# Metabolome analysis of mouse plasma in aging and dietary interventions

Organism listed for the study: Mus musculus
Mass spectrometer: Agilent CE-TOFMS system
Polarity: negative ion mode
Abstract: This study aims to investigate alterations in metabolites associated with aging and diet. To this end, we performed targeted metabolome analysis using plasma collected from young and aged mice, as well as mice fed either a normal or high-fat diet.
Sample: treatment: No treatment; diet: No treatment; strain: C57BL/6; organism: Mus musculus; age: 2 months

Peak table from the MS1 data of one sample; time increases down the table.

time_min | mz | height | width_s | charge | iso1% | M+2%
11.36 | 118.984 | 1.9e3 | 3 | - | - | -
11.37 | 78.959 | 1.3e4 | 6 | - | - | -
11.37 | 142.975 | 2.7e3 | 7 | - | - | -
11.37 | 129.966 | 1.9e3 | 7 | - | - | -
11.38 | 92.358 | 2.3e3 | 9 | - | - | -
11.38 | 61.802 | 1.6e3 | 13 | - | - | -
11.40 | 61.291 | 2.2e3 | 7 | - | - | -
11.41 | 60.551 | 4.0e3 | 3 | - | - | -
11.41 | 61.395 | 2.1e3 | 5 | - | - | -
11.41 | 121.586 | 1.7e3 | 3 | - | - | -
11.42 | 131.036 | 2.3e3 | 4 | - | - | -
11.42 | 61.564 | 1.9e3 | 5 | - | - | -
11.43 | 61.368 | 2.1e3 | 5 | - | - | -
11.43 | 61.596 | 1.7e3 | 7 | - | - | -
11.43 | 77.023 | 1.4e3 | 9 | - | - | -
11.44 | 120.562 | 4.1e3 | 6 | - | - | -
11.45 | 60.383 | 5.0e3 | 4 | - | - | -
11.45 | 120.664 | 3.4e3 | 5 | - | - | -
11.45 | 61.345 | 2.3e3 | 8 | - | - | -
11.46 | 60.691 | 3.7e3 | 11 | - | - | -
11.47 | 59.774 | 1.1e4 | 9 | - | - | -
11.47 | 119.873 | 8.8e3 | 6 | - | - | -
11.48 | 120.377 | 5.0e3 | 7 | - | - | -
11.48 | 120.703 | 3.5e3 | 4 | - | - | -
11.48 | 121.368 | 2.2e3 | 6 | - | - | -
11.48 | 121.856 | 1.5e3 | 5 | - | - | -
11.50 | 60.754 | 3.1e3 | 7 | - | - | -
11.50 | 244.985 | 1.5e3 | 36 | - | - | -
11.51 | 61.482 | 1.9e3 | 6 | - | - | -
11.52 | 59.983 | 1.3e4 | 5 | - | - | -
11.52 | 58.821 | 4.3e3 | 9 | - | - | -
11.53 | 120.959 | 2.7e3 | 7 | - | - | -
11.53 | 106.022 | 1.7e3 | 28 | - | - | -
11.54 | 120.210 | 8.2e3 | 4 | - | - | -
11.54 | 60.167 | 7.4e3 | 25 | - | - | -
11.56 | 60.809 | 3.0e3 | 5 | - | - | -
11.58 | 92.213 | 3.5e3 | 3 | - | - | -
11.58 | 77.024 | 1.5e3 | 9 | - | - | -
11.60 | 58.750 | 4.4e3 | 5 | - | - | -
11.60 | 58.883 | 4.4e3 | 5 | - | - | -
